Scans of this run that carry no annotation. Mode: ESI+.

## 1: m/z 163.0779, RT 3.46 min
92.021 = 21,
95.090 = 17,
105.036 = 65,
106.042 = 19,
123.048 = 19,
123.081 = 10,
131.050 = 38,
131.078 = 11,
139.986 = 13,
145.064 = 20,
149.980 = 15,
163.080 = 100

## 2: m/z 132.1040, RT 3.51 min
86.098 = 100,
87.095 = 11,
113.961 = 10,
122.022 = 10,
132.105 = 63

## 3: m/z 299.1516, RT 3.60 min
84.050 = 34,
85.066 = 33,
111.047 = 36,
143.105 = 36,
147.118 = 34,
149.062 = 100,
185.061 = 36,
193.119 = 35,
201.097 = 42,
207.104 = 34,
218.158 = 34,
221.063 = 45,
226.145 = 35,
227.136 = 35,
256.237 = 39,
263.160 = 33,
265.108 = 36,
267.069 = 35,
281.122 = 43,
281.174 = 38,
283.184 = 56,
289.061 = 36

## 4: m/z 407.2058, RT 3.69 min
139.077 = 10,
151.117 = 14,
165.096 = 10,
167.070 = 13,
189.091 = 16,
211.145 = 10,
225.157 = 11,
227.127 = 17,
229.108 = 12,
233.081 = 64,
234.088 = 14,
245.140 = 13,
251.126 = 26,
252.127 = 12,
265.145 = 12,
289.142 = 10,
313.147 = 14,
389.232 = 14,
391.216 = 10,
405.189 = 15,
405.232 = 14,
407.205 = 100

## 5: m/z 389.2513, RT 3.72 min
108.093 = 7,
121.101 = 7,
167.071 = 9,
167.103 = 5,
185.083 = 6,
203.094 = 7,
217.090 = 6,
227.129 = 23,
228.133 = 6,
233.087 = 5,
245.141 = 18,
247.086 = 6,
335.217 = 6,
337.204 = 8,
351.120 = 6,
352.227 = 7,
360.153 = 5,
370.223 = 7,
373.188 = 25,
387.156 = 6,
387.235 = 5,
389.252 = 100

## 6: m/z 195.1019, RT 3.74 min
95.088 = 19,
97.073 = 18,
123.083 = 15,
124.994 = 13,
133.100 = 14,
135.047 = 23,
135.105 = 15,
137.062 = 15,
149.095 = 19,
149.146 = 18,
151.115 = 16,
163.061 = 13,
172.035 = 13,
177.090 = 13,
177.127 = 16,
177.146 = 15,
178.132 = 16,
179.109 = 14,
179.130 = 20,
181.051 = 13,
183.200 = 14,
195.102 = 100

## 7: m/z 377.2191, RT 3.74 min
97.106 = 52,
123.081 = 63,
132.083 = 32,
147.078 = 53,
149.062 = 76,
167.106 = 37,
171.107 = 45,
183.114 = 31,
189.113 = 100,
200.075 = 31,
206.091 = 43,
221.157 = 47,
227.129 = 55,
245.140 = 96,
246.151 = 38,
276.164 = 43,
291.140 = 35,
341.196 = 65,
345.235 = 40,
357.182 = 35,
359.206 = 99,
375.223 = 45

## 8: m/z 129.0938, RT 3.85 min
88.077 = 12,
102.090 = 16,
110.061 = 17,
129.093 = 100

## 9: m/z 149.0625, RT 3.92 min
81.104 = 1,
85.906 = 1,
96.954 = 2,
105.036 = 18,
105.100 = 1,
106.075 = 2,
107.082 = 2,
107.121 = 2,
118.848 = 1,
141.957 = 2,
149.062 = 100

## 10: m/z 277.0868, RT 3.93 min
97.097 = 75,
121.103 = 100,
125.029 = 87,
125.058 = 73,
143.110 = 74,
162.062 = 69,
163.040 = 68,
169.124 = 73,
178.073 = 79,
189.112 = 75,
191.113 = 68,
195.141 = 69,
201.021 = 79,
213.079 = 71,
227.045 = 77,
231.120 = 98,
236.139 = 81,
237.096 = 69,
241.160 = 82,
243.155 = 83,
247.114 = 70,
261.163 = 82

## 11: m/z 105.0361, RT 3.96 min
77.039 = 19,
81.037 = 13,
89.044 = 17,
105.036 = 100

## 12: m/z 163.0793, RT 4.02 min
105.036 = 70,
106.039 = 3,
163.079 = 100

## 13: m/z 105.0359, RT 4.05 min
94.950 = 4,
95.051 = 5,
105.036 = 100

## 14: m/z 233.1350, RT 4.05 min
91.056 = 22,
103.056 = 7,
105.072 = 12,
117.072 = 13,
127.109 = 7,
129.076 = 6,
153.074 = 9,
155.090 = 8,
166.059 = 8,
178.078 = 10,
184.161 = 7,
191.090 = 14,
191.157 = 7,
192.096 = 10,
193.124 = 8,
202.075 = 11,
203.115 = 8,
209.067 = 6,
211.084 = 7,
217.149 = 7,
218.115 = 18,
233.134 = 100

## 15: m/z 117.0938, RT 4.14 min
98.065 = 100

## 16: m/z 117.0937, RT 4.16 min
115.140 = 100

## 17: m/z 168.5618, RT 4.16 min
85.965 = 36,
105.036 = 100,
109.035 = 25,
111.010 = 28,
111.045 = 13,
121.102 = 25,
125.061 = 4,
126.036 = 25,
130.978 = 26,
131.009 = 17,
141.054 = 24,
141.091 = 31,
147.976 = 30,
148.046 = 30,
149.822 = 32,
151.077 = 70,
151.097 = 5,
151.117 = 26,
152.081 = 31,
155.042 = 20,
157.054 = 46,
166.052 = 38

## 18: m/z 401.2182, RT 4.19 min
97.104 = 21,
105.072 = 20,
125.098 = 52,
149.066 = 19,
153.098 = 22,
163.076 = 26,
165.098 = 24,
171.104 = 27,
189.117 = 18,
204.145 = 17,
245.138 = 24,
261.071 = 17,
285.141 = 19,
367.221 = 18,
382.929 = 17,
383.242 = 28,
385.292 = 21,
387.235 = 51,
399.155 = 26,
399.226 = 21,
399.306 = 23,
401.220 = 100

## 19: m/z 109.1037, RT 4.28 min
86.026 = 12,
87.006 = 16,
98.514 = 36,
105.547 = 23,
109.104 = 100

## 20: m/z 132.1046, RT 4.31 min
86.099 = 100,
87.045 = 16,
100.008 = 13,
113.963 = 12,
132.105 = 77

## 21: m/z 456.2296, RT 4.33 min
123.083 = 25,
126.101 = 22,
143.107 = 23,
154.125 = 24,
171.102 = 17,
177.093 = 16,
211.096 = 56,
245.150 = 16,
267.121 = 37,
268.124 = 21,
279.161 = 16,
288.135 = 21,
333.169 = 16,
341.669 = 16,
359.210 = 20,
419.248 = 25,
421.302 = 22,
423.274 = 34,
436.277 = 16,
454.294 = 24,
454.343 = 16,
456.231 = 100

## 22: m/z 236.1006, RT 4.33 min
95.051 = 38,
107.086 = 34,
109.103 = 33,
115.075 = 32,
125.097 = 32,
131.005 = 29,
131.087 = 30,
133.086 = 33,
136.058 = 33,
143.105 = 29,
162.092 = 30,
163.074 = 40,
167.101 = 30,
189.049 = 32,
191.137 = 32,
195.143 = 31,
201.148 = 31,
209.027 = 33,
209.054 = 34,
212.116 = 36,
218.163 = 30,
236.098 = 100

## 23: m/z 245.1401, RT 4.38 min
96.009 = 20,
96.091 = 20,
125.098 = 41,
127.076 = 23,
127.116 = 17,
140.118 = 18,
143.072 = 21,
156.146 = 28,
160.991 = 18,
173.069 = 27,
177.133 = 17,
188.081 = 22,
189.112 = 20,
203.126 = 17,
218.132 = 23,
223.065 = 19,
224.081 = 25,
226.071 = 20,
226.121 = 24,
235.120 = 19,
243.105 = 25,
245.141 = 100

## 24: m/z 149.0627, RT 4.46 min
80.033 = 2,
92.029 = 3,
92.929 = 2,
97.947 = 1,
105.035 = 26,
106.038 = 3,
106.910 = 2,
114.999 = 3,
118.007 = 1,
133.880 = 3,
149.063 = 100

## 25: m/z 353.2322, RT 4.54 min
111.083 = 12,
125.100 = 12,
127.114 = 12,
149.061 = 12,
161.062 = 12,
163.079 = 13,
167.111 = 19,
185.034 = 12,
203.129 = 12,
221.119 = 12,
225.118 = 12,
235.127 = 14,
267.164 = 13,
276.199 = 11,
277.178 = 12,
334.143 = 13,
336.104 = 12,
337.165 = 14,
345.687 = 13,
348.757 = 14,
351.218 = 51,
353.232 = 100

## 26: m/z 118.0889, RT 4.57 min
105.062 = 21,
118.089 = 100

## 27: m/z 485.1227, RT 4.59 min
107.088 = 10,
134.092 = 6,
138.059 = 6,
149.061 = 9,
167.111 = 9,
184.137 = 6,
188.110 = 7,
195.107 = 6,
197.120 = 11,
223.109 = 6,
226.105 = 6,
227.068 = 6,
227.128 = 15,
245.140 = 13,
259.166 = 6,
261.110 = 12,
295.229 = 9,
411.178 = 6,
449.297 = 7,
451.219 = 9,
469.247 = 10,
485.121 = 100

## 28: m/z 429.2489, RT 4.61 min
123.120 = 50,
125.098 = 83,
136.064 = 49,
139.112 = 42,
149.062 = 57,
163.078 = 34,
164.085 = 44,
183.104 = 36,
227.132 = 48,
236.166 = 44,
239.163 = 43,
247.119 = 38,
287.202 = 31,
298.196 = 32,
299.199 = 45,
357.206 = 37,
393.271 = 48,
395.230 = 36,
396.289 = 39,
413.249 = 31,
427.334 = 39,
429.252 = 100

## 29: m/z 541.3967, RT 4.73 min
109.098 = 22,
117.094 = 98,
125.101 = 19,
141.095 = 32,
175.137 = 100,
196.108 = 20,
224.129 = 21,
225.115 = 23,
227.133 = 26,
231.131 = 21,
233.076 = 25,
233.177 = 25,
236.182 = 19,
253.163 = 20,
278.149 = 20,
292.172 = 21,
343.193 = 19,
371.161 = 20,
517.254 = 20,
538.284 = 19,
539.274 = 32,
541.390 = 33

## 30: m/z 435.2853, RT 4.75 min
107.094 = 6,
121.042 = 8,
125.102 = 7,
139.052 = 27,
140.056 = 8,
151.102 = 4,
153.092 = 6,
153.127 = 5,
156.110 = 4,
167.110 = 4,
210.112 = 4,
227.131 = 6,
231.113 = 4,
251.249 = 4,
262.214 = 5,
276.714 = 4,
328.202 = 4,
357.201 = 5,
417.276 = 6,
427.336 = 4,
433.257 = 12,
435.286 = 100

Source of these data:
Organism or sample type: Homo sapiens
Instrument: maXis
Preparation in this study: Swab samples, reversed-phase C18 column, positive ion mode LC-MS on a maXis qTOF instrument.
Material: swab, mouth
Method: C18 column, positive mode, maXis
Study: Surferbiome Morocco
Tags: surferbiome, americangut
